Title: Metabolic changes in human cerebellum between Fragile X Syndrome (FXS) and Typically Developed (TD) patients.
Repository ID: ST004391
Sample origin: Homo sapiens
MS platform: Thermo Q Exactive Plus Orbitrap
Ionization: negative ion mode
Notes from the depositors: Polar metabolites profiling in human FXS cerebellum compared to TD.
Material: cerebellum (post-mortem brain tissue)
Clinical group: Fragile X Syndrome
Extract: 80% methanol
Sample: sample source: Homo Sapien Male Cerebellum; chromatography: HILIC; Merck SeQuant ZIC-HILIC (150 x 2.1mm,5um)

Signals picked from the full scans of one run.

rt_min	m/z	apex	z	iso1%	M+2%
15.94	172.970	2.0e4	-	-	-
15.97	114.933	1.8e5	-	-	-
15.97	72.008	2.6e4	-	-	-
15.99	151.061	2.2e4	-	-	-
16.01	126.030	2.2e4	-	-	-
16.01	116.923	2.1e4	-	-	-
16.01	155.045	2.0e4	-	-	-
16.04	201.113	2.7e4	-	-	-
16.04	207.088	2.0e4	-	-	-
16.06	164.954	2.5e4	-	-	-
16.09	116.923	2.6e4	-	-	-
16.09	96.959	2.0e4	-	-	-
16.11	138.019	2.7e4	-	-	-
16.11	122.032	2.1e4	-	-	-
16.14	131.035	1.3e5	-	-	-
16.14	97.028	3.6e4	-	-	-
16.14	168.102	3.5e4	-	-	-
16.14	220.084	2.1e4	-	-	-
16.16	114.933	1.9e5	-	-	-
16.16	179.057	4.5e4	-	-	-
16.16	147.027	2.8e4	-	-	-
16.16	182.988	2.4e4	-	-	-
16.16	124.039	2.0e4	-	-	-
16.18	155.070	2.6e4	-	-	-
16.18	126.055	2.0e4	-	-	-
16.23	164.954	2.4e4	-	-	-
16.23	151.039	2.3e4	-	-	-
16.23	156.066	2.2e4	-	-	-
16.26	157.051	1.7e5	-	-	-
16.26	177.077	8.8e4	-	-	-
16.26	173.046	8.4e4	-	-	-
16.26	164.046	8.2e4	-	-	-
16.26	190.073	8.0e4	-	-	-
16.26	216.089	7.2e4	-	-	-
16.26	119.024	7.1e4	-	-	-
16.26	144.056	6.5e4	-	-	-
16.26	146.071	6.3e4	-	-	-
16.26	188.057	6.2e4	-	-	-
16.26	214.073	6.0e4	-	-	-
16.26	205.073	5.8e4	-	-	-
16.26	135.030	5.4e4	-	-	-
16.26	203.057	5.2e4	-	-	-
16.26	135.055	5.1e4	-	-	-
16.26	178.061	4.9e4	-	-	-
16.26	176.046	4.9e4	-	-	-
16.26	161.082	4.3e4	-	-	-
16.26	134.071	4.3e4	-	-	-
16.26	147.030	4.1e4	-	-	-
16.26	255.100	3.8e4	-	-	-
16.26	212.094	3.8e4	-	-	-
16.26	199.062	3.6e4	-	-	-
16.26	204.089	3.5e4	-	-	-
16.26	203.093	3.5e4	-	-	-
16.26	159.030	3.4e4	-	-	-
16.26	183.067	3.3e4	-	-	-
16.26	162.078	3.2e4	-	-	-
16.26	199.073	3.1e4	-	-	-
16.26	153.030	3.0e4	-	-	-
16.26	162.030	3.0e4	-	-	-
16.26	132.019	2.8e4	-	-	-
16.26	211.073	2.8e4	-	-	-
16.26	133.059	2.7e4	-	-	-
16.26	101.980	2.7e4	-	-	-
16.26	134.984	2.6e4	-	-	-
16.26	142.040	2.4e4	-	-	-
16.26	207.088	2.3e4	-	-	-
16.26	116.071	2.3e4	-	-	-
16.26	141.066	2.0e4	-	-	-
16.26	231.100	2.0e4	-	-	-
16.28	107.024	1.8e5	-	-	-
16.28	140.045	7.1e4	-	-	-
16.28	184.062	6.3e4	-	-	-
16.28	160.062	5.2e4	-	-	-
16.28	94.003	4.7e4	-	-	-
16.28	200.057	4.3e4	-	-	-
16.28	151.061	4.1e4	-	-	-
16.28	158.046	4.0e4	-	-	-
16.28	135.067	3.8e4	-	-	-
16.28	164.082	3.6e4	-	-	-
16.28	165.077	3.3e4	-	-	-
16.28	226.073	2.9e4	-	-	-
16.28	244.084	2.5e4	-	-	-
16.28	135.019	2.3e4	-	-	-
16.28	180.077	2.3e4	-	-	-
16.28	307.858	2.1e4	-	-	-
16.28	92.020	2.0e4	-	-	-
16.33	155.070	2.0e4	-	-	-
16.35	115.039	1.5e5	-	-	-
16.38	116.034	1.9e4	-	-	-
16.40	91.029	1.7e5	-	-	-
16.40	243.100	4.0e4	-	-	-
16.40	183.067	2.4e4	-	-	-
16.40	116.923	2.3e4	-	-	-
16.40	253.085	2.2e4	-	-	-
16.40	224.094	1.9e4	-	-	-
16.40	95.060	1.9e4	-	-	-
16.43	144.066	1.9e4	-	-	-
